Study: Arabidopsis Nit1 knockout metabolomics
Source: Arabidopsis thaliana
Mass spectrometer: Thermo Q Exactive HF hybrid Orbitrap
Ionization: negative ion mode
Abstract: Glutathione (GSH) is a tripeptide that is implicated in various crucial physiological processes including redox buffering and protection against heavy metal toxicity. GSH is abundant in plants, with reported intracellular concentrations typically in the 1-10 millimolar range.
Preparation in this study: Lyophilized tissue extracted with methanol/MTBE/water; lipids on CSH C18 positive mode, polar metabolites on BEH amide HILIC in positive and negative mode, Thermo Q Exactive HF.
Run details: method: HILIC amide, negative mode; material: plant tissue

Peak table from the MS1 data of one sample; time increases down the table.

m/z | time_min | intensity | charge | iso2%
213.017 | 4.00 | 5.3e5 | - | -
450.162 | 4.00 | 5.1e5 | - | -
201.996 | 4.00 | 3.6e5 | - | -
367.080 | 4.00 | 3.6e5 | 1 | 39
205.017 | 4.00 | 3.0e5 | - | -
106.980 | 4.00 | 8.2e5 | - | -
167.045 | 4.03 | 6.2e5 | 1 | -
146.965 | 4.04 | 1.3e6 | - | -
129.018 | 4.04 | 9.2e5 | - | -
226.108 | 4.04 | 7.7e5 | - | -
231.931 | 4.04 | 6.2e5 | - | -
173.045 | 4.04 | 4.7e5 | - | -
211.072 | 4.04 | 3.4e5 | - | -
148.061 | 4.04 | 2.9e5 | - | -
72.992 | 4.04 | 2.9e6 | - | -
100.932 | 4.04 | 1.6e6 | - | -
181.071 | 4.05 | 2.6e6 | 1 | 1
135.065 | 4.05 | 4.9e5 | - | -
171.029 | 4.05 | 3.7e5 | - | -
171.042 | 4.05 | 2.5e5 | - | -
132.867 | 4.06 | 1.2e6 | - | -
111.008 | 4.06 | 3.8e5 | - | -
115.003 | 4.07 | 8.4e5 | - | -
147.065 | 4.08 | 2.5e6 | - | -
385.089 | 4.08 | 5.7e5 | 1 | -
339.067 | 4.08 | 2.6e5 | - | -
255.822 | 4.08 | 3.1e5 | - | -
257.819 | 4.09 | 3.0e5 | - | -
322.093 | 4.10 | 1.7e6 | 1 | -
133.049 | 4.10 | 4.6e5 | - | -
348.102 | 4.10 | 4.1e5 | - | -
308.055 | 4.10 | 2.6e5 | - | -
72.992 | 4.11 | 2.2e6 | - | -
160.841 | 4.11 | 4.6e5 | - | -
187.860 | 4.12 | 1.2e6 | 1 | 61
335.073 | 4.12 | 5.2e5 | 1 | 79
162.838 | 4.12 | 4.2e5 | - | -
347.099 | 4.12 | 2.6e6 | - | -
350.037 | 4.12 | 1.3e6 | - | -
404.120 | 4.12 | 8.3e5 | 1 | -
103.002 | 4.15 | 3.8e5 | - | -
147.065 | 4.16 | 2.4e6 | - | -
387.166 | 4.16 | 1.7e6 | 1 | 6
133.050 | 4.16 | 8.7e5 | 1 | -
377.100 | 4.16 | 6.5e5 | 1 | -
71.013 | 4.16 | 5.6e5 | - | -
424.147 | 4.16 | 5.2e5 | 1 | -
186.113 | 4.16 | 4.1e5 | - | -
85.028 | 4.16 | 3.9e5 | - | -
72.992 | 4.16 | 2.0e6 | - | -
83.013 | 4.19 | 6.3e5 | - | -
100.003 | 4.20 | 2.1e6 | - | -
91.002 | 4.20 | 1.8e6 | - | -
140.985 | 4.21 | 4.3e5 | - | -
351.861 | 4.21 | 2.9e5 | - | -
263.060 | 4.21 | 2.7e5 | - | -
253.039 | 4.21 | 2.6e5 | - | -
71.013 | 4.22 | 3.8e6 | - | -
89.023 | 4.22 | 1.6e6 | - | -
581.188 | 4.22 | 3.2e5 | - | -
172.999 | 4.22 | 2.5e5 | - | -
100.003 | 4.23 | 2.2e6 | - | -
83.013 | 4.23 | 1.8e6 | - | -
132.867 | 4.23 | 1.7e6 | - | -
292.031 | 4.23 | 1.7e6 | - | -
243.051 | 4.23 | 1.6e6 | 1 | -
189.076 | 4.23 | 5.5e5 | - | -
151.003 | 4.23 | 4.8e5 | - | -
211.028 | 4.23 | 2.8e5 | - | -
227.019 | 4.23 | 5.3e5 | - | -
323.018 | 4.24 | 6.0e5 | - | -
136.862 | 4.24 | 5.2e5 | - | -
227.061 | 4.24 | 3.0e5 | - | -
281.070 | 4.24 | 3.0e5 | - | -
173.052 | 4.24 | 2.6e5 | - | -
132.867 | 4.25 | 2.0e6 | - | -
115.002 | 4.25 | 1.8e6 | 1 | -
72.992 | 4.25 | 1.5e6 | - | -
229.000 | 4.25 | 1.4e6 | - | -
220.018 | 4.25 | 8.4e5 | 1 | -
281.052 | 4.25 | 5.4e5 | - | -
182.969 | 4.25 | 4.1e5 | - | -
106.980 | 4.25 | 4.0e5 | - | -
169.013 | 4.25 | 3.7e5 | - | -
140.985 | 4.25 | 3.6e5 | - | -
309.046 | 4.25 | 3.4e5 | - | -
309.102 | 4.25 | 3.3e5 | - | -
177.040 | 4.26 | 2.2e6 | 1 | -
117.018 | 4.26 | 1.9e6 | - | -
217.071 | 4.26 | 1.1e6 | 1 | -
469.081 | 4.26 | 9.3e5 | 1 | -
418.135 | 4.26 | 5.7e5 | 1 | -
83.013 | 4.26 | 2.8e6 | - | -
223.046 | 4.26 | 2.8e6 | 1 | -
73.028 | 4.26 | 9.3e5 | - | -
213.017 | 4.26 | 6.4e5 | - | -
63.503 | 4.26 | 5.8e5 | - | -
377.054 | 4.26 | 3.5e5 | - | -
130.997 | 4.26 | 3.1e5 | - | -
141.018 | 4.26 | 3.1e5 | - | -
325.078 | 4.26 | 3.0e5 | - | -
409.063 | 4.26 | 2.5e5 | - | -
122.975 | 4.27 | 3.7e6 | - | -
228.051 | 4.27 | 2.3e6 | 1 | -
183.999 | 4.27 | 2.3e6 | 1 | -
208.985 | 4.27 | 2.2e6 | 1 | 36
361.151 | 4.27 | 2.0e6 | 1 | -
159.029 | 4.27 | 1.8e6 | 1 | -
101.023 | 4.27 | 1.7e6 | 1 | -
134.864 | 4.27 | 1.2e6 | - | -
248.023 | 4.27 | 1.1e6 | - | -
385.151 | 4.27 | 1.0e6 | - | -
391.033 | 4.27 | 8.0e5 | - | -
155.009 | 4.27 | 6.2e5 | - | -
127.003 | 4.27 | 6.1e5 | - | -
140.009 | 4.27 | 5.8e5 | - | -
321.100 | 4.27 | 4.3e5 | - | -
315.003 | 4.27 | 4.2e5 | - | -
143.028 | 4.27 | 3.4e5 | - | -
63.505 | 4.27 | 3.2e5 | - | -
87.007 | 4.28 | 9.1e5 | - | -
68.997 | 4.28 | 2.8e5 | - | -
351.057 | 4.28 | 5.8e5 | - | -
100.003 | 4.29 | 1.9e6 | - | -
80.915 | 4.29 | 5.4e5 | - | -
272.078 | 4.29 | 5.2e5 | - | -
67.018 | 4.29 | 3.0e5 | - | -
383.047 | 4.30 | 2.9e6 | 1 | -
78.917 | 4.30 | 5.9e5 | - | -
99.010 | 4.30 | 4.5e5 | - | -
122.975 | 4.31 | 2.7e6 | - | -
147.029 | 4.31 | 1.7e6 | - | -
172.999 | 4.31 | 6.9e5 | - | -
173.051 | 4.31 | 5.2e5 | - | -
120.995 | 4.31 | 4.8e5 | - | -
254.000 | 4.31 | 4.1e5 | - | -
88.987 | 4.31 | 3.9e5 | - | -
226.936 | 4.31 | 3.7e5 | 1 | -
86.756 | 4.31 | 3.5e5 | - | -
432.196 | 4.31 | 3.3e5 | - | -
390.037 | 4.31 | 2.7e5 | - | -
553.177 | 4.31 | 2.5e5 | - | -
253.944 | 4.31 | 2.5e5 | - | -
129.013 | 4.31 | 2.5e5 | - | -
128.034 | 4.31 | 4.2e6 | - | -
287.005 | 4.31 | 6.3e5 | - | -
104.006 | 4.31 | 6.0e5 | - | -
275.041 | 4.31 | 5.5e5 | - | -
254.087 | 4.31 | 2.7e5 | - | -
206.045 | 4.31 | 2.7e5 | - | -
178.814 | 4.32 | 1.0e6 | - | -
259.119 | 4.32 | 9.5e5 | 1 | -
815.500 | 4.32 | 9.4e5 | 1 | -
124.987 | 4.32 | 8.8e5 | - | -
817.515 | 4.32 | 5.6e5 | 1 | -
173.017 | 4.32 | 5.3e5 | - | -
837.484 | 4.32 | 3.5e5 | - | -
61.996 | 4.32 | 2.6e5 | - | -
238.028 | 4.33 | 4.4e5 | - | -
173.019 | 4.33 | 3.2e5 | - | -
206.789 | 4.34 | 2.7e5 | - | -
80.915 | 4.35 | 3.7e6 | - | -
78.918 | 4.35 | 3.0e6 | - | -
339.093 | 4.35 | 1.2e6 | - | -
222.764 | 4.35 | 8.6e5 | - | -
224.763 | 4.35 | 8.0e5 | - | -
143.034 | 4.35 | 7.6e5 | - | -
288.956 | 4.35 | 5.7e5 | - | -
220.766 | 4.35 | 5.2e5 | - | -
180.812 | 4.35 | 5.0e5 | - | -
290.955 | 4.35 | 4.5e5 | - | -
67.736 | 4.35 | 3.1e5 | - | -
68.236 | 4.35 | 3.0e5 | - | -
421.051 | 4.35 | 3.0e5 | - | -
423.049 | 4.35 | 2.6e5 | - | -
389.135 | 4.35 | 2.5e5 | - | -
176.816 | 4.36 | 5.7e5 | - | -
335.062 | 4.36 | 3.6e5 | - | -
135.044 | 4.36 | 3.3e5 | - | -
99.044 | 4.37 | 2.5e5 | - | -
417.141 | 4.39 | 1.3e6 | 1 | -
547.147 | 4.39 | 9.1e5 | 1 | -
100.932 | 4.39 | 8.5e5 | - | -
295.103 | 4.39 | 4.8e5 | - | -
399.057 | 4.39 | 3.0e5 | - | -
71.013 | 4.39 | 3.0e6 | - | -
85.028 | 4.39 | 2.6e6 | - | -
132.867 | 4.40 | 1.1e6 | - | -
345.119 | 4.41 | 1.8e6 | 1 | -
299.114 | 4.41 | 2.6e5 | - | -
122.975 | 4.42 | 1.2e6 | - | -
72.992 | 4.42 | 1.1e6 | - | -
100.932 | 4.42 | 8.0e5 | - | -
309.119 | 4.42 | 4.4e5 | - | -
319.130 | 4.42 | 3.0e5 | - | -
89.023 | 4.44 | 1.1e6 | - | -
149.045 | 4.45 | 3.4e5 | - | -
112.987 | 4.47 | 3.1e6 | - | -
209.066 | 4.47 | 8.5e5 | 1 | -
122.975 | 4.48 | 9.7e5 | - | -
521.203 | 4.48 | 6.6e5 | 1 | -
100.003 | 4.50 | 1.3e6 | 1 | -
309.083 | 4.50 | 1.0e6 | 1 | -
100.932 | 4.50 | 7.9e5 | - | -
163.060 | 4.50 | 4.9e5 | 1 | -
162.838 | 4.50 | 4.7e5 | - | -
326.073 | 4.50 | 2.8e5 | - | -
195.050 | 4.50 | 2.6e5 | - | -
91.002 | 4.51 | 1.9e6 | - | -
146.965 | 4.51 | 6.4e5 | - | -
444.137 | 4.51 | 4.8e5 | - | -
351.861 | 4.51 | 2.6e5 | - | -
98.024 | 4.52 | 2.5e5 | - | -
160.061 | 4.53 | 1.4e6 | 1 | -
142.050 | 4.53 | 1.1e6 | 1 | -
299.077 | 4.56 | 3.5e5 | - | -
280.083 | 4.57 | 2.6e5 | - | -
132.867 | 4.59 | 1.5e6 | - | -
134.864 | 4.59 | 1.0e6 | - | -
146.965 | 4.59 | 8.1e5 | - | -
197.807 | 4.59 | 7.4e5 | - | -
122.975 | 4.59 | 6.7e5 | - | -
195.810 | 4.59 | 5.5e5 | - | -
160.841 | 4.59 | 4.9e5 | - | -
162.939 | 4.59 | 4.9e5 | - | -
128.958 | 4.59 | 4.6e5 | - | -
136.862 | 4.59 | 4.3e5 | - | -
112.984 | 4.59 | 4.2e5 | - | -
581.188 | 4.59 | 3.5e5 | 1 | -
199.804 | 4.59 | 3.0e5 | - | -
311.135 | 4.59 | 2.7e6 | 1 | 3
323.098 | 4.59 | 1.2e6 | 1 | 3
291.072 | 4.59 | 6.8e5 | 1 | -
189.857 | 4.59 | 5.3e5 | - | -
190.928 | 4.59 | 3.0e5 | - | -
146.938 | 4.59 | 2.7e5 | - | -
132.867 | 4.61 | 1.2e6 | - | -
211.028 | 4.61 | 2.6e5 | - | -
179.038 | 4.61 | 2.4e5 | - | -
187.860 | 4.62 | 8.1e5 | - | -
214.880 | 4.62 | 5.1e5 | - | -
167.055 | 4.63 | 2.9e6 | 1 | -
72.992 | 4.63 | 9.0e5 | - | -
342.104 | 4.63 | 2.8e5 | - | -
325.114 | 4.64 | 1.4e6 | 1 | -
322.093 | 4.64 | 3.3e5 | - | -
100.003 | 4.65 | 1.1e6 | - | -
171.065 | 4.65 | 2.6e5 | - | -
313.057 | 4.67 | 4.2e5 | - | -
101.023 | 4.68 | 1.9e6 | - | -
132.867 | 4.68 | 1.7e6 | - | -
112.011 | 4.68 | 1.2e6 | 1 | -
182.969 | 4.68 | 5.7e5 | - | -
386.154 | 4.68 | 3.2e5 | - | -
263.056 | 4.68 | 2.6e5 | - | -
373.022 | 4.68 | 2.6e5 | - | -
256.020 | 4.69 | 1.7e6 | - | -
100.932 | 4.69 | 8.6e5 | - | -
254.087 | 4.69 | 3.5e5 | - | -
61.996 | 4.69 | 2.6e5 | - | -
68.997 | 4.69 | 3.5e5 | - | -
383.047 | 4.70 | 3.5e6 | 1 | -
208.985 | 4.70 | 3.3e6 | 1 | 29
83.013 | 4.70 | 3.3e6 | 1 | -
147.029 | 4.70 | 2.0e6 | 1 | -
385.151 | 4.70 | 1.8e6 | - | -
122.975 | 4.70 | 1.6e6 | - | -
391.033 | 4.70 | 1.5e6 | - | -
124.987 | 4.70 | 1.4e6 | - | -
73.028 | 4.70 | 1.1e6 | - | -
287.004 | 4.70 | 8.7e5 | 1 | -
256.046 | 4.70 | 7.3e5 | - | -
275.041 | 4.70 | 7.2e5 | 1 | -
127.003 | 4.70 | 5.5e5 | - | -
418.136 | 4.70 | 5.1e5 | - | -
86.756 | 4.70 | 4.7e5 | - | -
390.036 | 4.70 | 4.4e5 | - | -
174.015 | 4.70 | 3.8e5 | - | -
163.006 | 4.70 | 3.5e5 | - | -
166.995 | 4.70 | 3.1e5 | - | -
228.980 | 4.70 | 2.9e5 | - | -
86.758 | 4.70 | 2.7e5 | - | -
115.002 | 4.71 | 1.4e6 | - | -
87.007 | 4.71 | 1.2e6 | - | -
88.987 | 4.71 | 4.5e5 | - | -
63.505 | 4.71 | 4.2e5 | - | -
400.945 | 4.71 | 3.9e5 | - | -
185.008 | 4.71 | 2.7e5 | - | -
63.503 | 4.71 | 8.1e5 | - | -
155.034 | 4.71 | 7.0e5 | - | -
430.121 | 4.71 | 6.7e5 | - | -
322.078 | 4.71 | 5.7e5 | - | -
116.927 | 4.71 | 5.6e5 | - | -
245.007 | 4.71 | 5.5e5 | - | -
130.997 | 4.71 | 3.3e5 | - | -
122.024 | 4.71 | 3.2e5 | - | -
189.003 | 4.71 | 3.0e5 | - | -
133.013 | 4.71 | 2.8e5 | - | -
290.945 | 4.71 | 2.6e5 | - | -
67.018 | 4.72 | 3.3e5 | - | -
170.993 | 4.72 | 3.1e5 | - | -
162.838 | 4.72 | 2.7e5 | - | -
237.040 | 4.73 | 2.6e6 | 1 | -
281.088 | 4.73 | 1.2e6 | 1 | -
330.083 | 4.73 | 7.9e5 | - | -
226.932 | 4.73 | 4.3e5 | - | -
259.119 | 4.73 | 2.6e5 | - | -
160.841 | 4.73 | 2.5e5 | - | -
521.203 | 4.74 | 4.7e5 | 1 | -
200.056 | 4.74 | 2.5e5 | - | -
145.013 | 4.74 | 3.5e6 | - | -
115.069 | 4.74 | 1.3e6 | - | -
130.050 | 4.75 | 8.8e5 | 1 | -
347.099 | 4.75 | 2.9e5 | - | -
305.088 | 4.76 | 4.5e5 | - | -
74.990 | 4.76 | 4.4e5 | - | -
163.024 | 4.76 | 4.1e5 | - | -
272.026 | 4.76 | 3.3e5 | - | -
187.860 | 4.76 | 2.7e5 | - | -
91.002 | 4.77 | 1.8e6 | - | -
414.104 | 4.77 | 4.6e5 | 1 | -
279.039 | 4.77 | 4.6e5 | - | -
399.094 | 4.77 | 2.6e5 | - | -
195.033 | 4.77 | 3.6e5 | - | -
119.027 | 4.77 | 3.4e5 | - | -
222.077 | 4.78 | 1.5e6 | 1 | -
306.058 | 4.78 | 1.4e6 | 1 | -
100.003 | 4.78 | 1.0e6 | - | -
367.063 | 4.78 | 5.1e5 | - | -
560.071 | 4.78 | 2.5e5 | - | -
243.062 | 4.79 | 4.0e6 | 1 | -
304.068 | 4.79 | 1.7e6 | 1 | -
289.068 | 4.79 | 1.5e6 | 1 | -
625.215 | 4.79 | 8.1e5 | 1 | 13
197.056 | 4.79 | 8.1e5 | - | -
345.119 | 4.79 | 4.5e5 | 1 | -
356.029 | 4.79 | 3.6e5 | - | -
642.205 | 4.79 | 3.6e5 | - | -
194.996 | 4.79 | 3.3e5 | - | -
165.076 | 4.79 | 3.3e5 | - | -
339.093 | 4.80 | 1.4e6 | 1 | -
312.095 | 4.80 | 7.1e5 | - | -
164.001 | 4.80 | 4.3e5 | - | -
291.083 | 4.80 | 3.6e5 | - | -
245.078 | 4.80 | 3.4e5 | - | -
158.045 | 4.80 | 2.9e5 | - | -
371.065 | 4.80 | 2.8e5 | - | -
277.020 | 4.80 | 2.7e5 | - | -
100.003 | 4.81 | 1.4e6 | - | -
325.078 | 4.81 | 3.7e5 | - | -
103.002 | 4.81 | 2.9e6 | - | -
147.065 | 4.83 | 3.2e6 | - | -
145.013 | 4.83 | 2.6e6 | - | -
179.055 | 4.83 | 6.5e5 | - | -
379.125 | 4.83 | 6.3e5 | 1 | -
174.016 | 4.83 | 5.0e5 | - | -
327.130 | 4.83 | 4.4e5 | - | -
172.969 | 4.83 | 3.5e5 | - | -
186.040 | 4.83 | 3.4e5 | - | -
173.017 | 4.83 | 3.1e5 | - | -
173.052 | 4.83 | 2.8e5 | - | -
281.052 | 4.83 | 2.6e5 | - | -
71.013 | 4.84 | 2.7e6 | - | -
321.083 | 4.84 | 8.8e5 | 1 | -
228.083 | 4.84 | 5.1e5 | - | -
149.045 | 4.84 | 4.3e5 | - | -
172.966 | 4.84 | 3.2e5 | - | -
154.998 | 4.84 | 3.1e5 | - | -
170.993 | 4.84 | 2.7e5 | - | -
119.034 | 4.85 | 2.5e5 | - | -
385.151 | 4.87 | 1.5e6 | 1 | -
444.137 | 4.87 | 3.4e5 | 1 | -
211.093 | 4.89 | 4.9e5 | - | -
184.074 | 4.89 | 3.9e5 | - | -
339.105 | 4.89 | 2.6e5 | - | -
121.028 | 4.90 | 1.9e6 | - | -
311.135 | 4.90 | 1.8e6 | 1 | 3
433.208 | 4.90 | 2.7e5 | 1 | -
112.985 | 4.91 | 4.3e5 | - | -
335.135 | 4.91 | 2.8e5 | - | -
551.178 | 4.91 | 2.4e6 | 1 | 7
145.013 | 4.91 | 1.9e6 | - | -
291.072 | 4.91 | 1.2e6 | 1 | -
161.968 | 4.91 | 1.2e6 | - | -
83.013 | 4.91 | 9.2e5 | - | -
115.002 | 4.91 | 8.6e5 | - | -
133.049 | 4.91 | 6.6e5 | - | -
173.045 | 4.91 | 5.0e5 | - | -
161.081 | 4.91 | 3.9e5 | 1 | -
263.041 | 4.91 | 3.2e5 | - | -
389.124 | 4.91 | 3.0e5 | 1 | -
105.018 | 4.91 | 2.5e5 | - | -
449.203 | 4.91 | 2.5e5 | 1 | -
159.029 | 4.92 | 2.8e5 | - | -
103.002 | 4.94 | 2.0e6 | - | -
208.985 | 4.94 | 1.3e6 | - | -
339.093 | 4.94 | 1.1e6 | - | -
352.104 | 4.94 | 9.1e5 | - | -
100.003 | 4.94 | 7.7e5 | - | -
117.018 | 4.94 | 6.6e5 | - | -
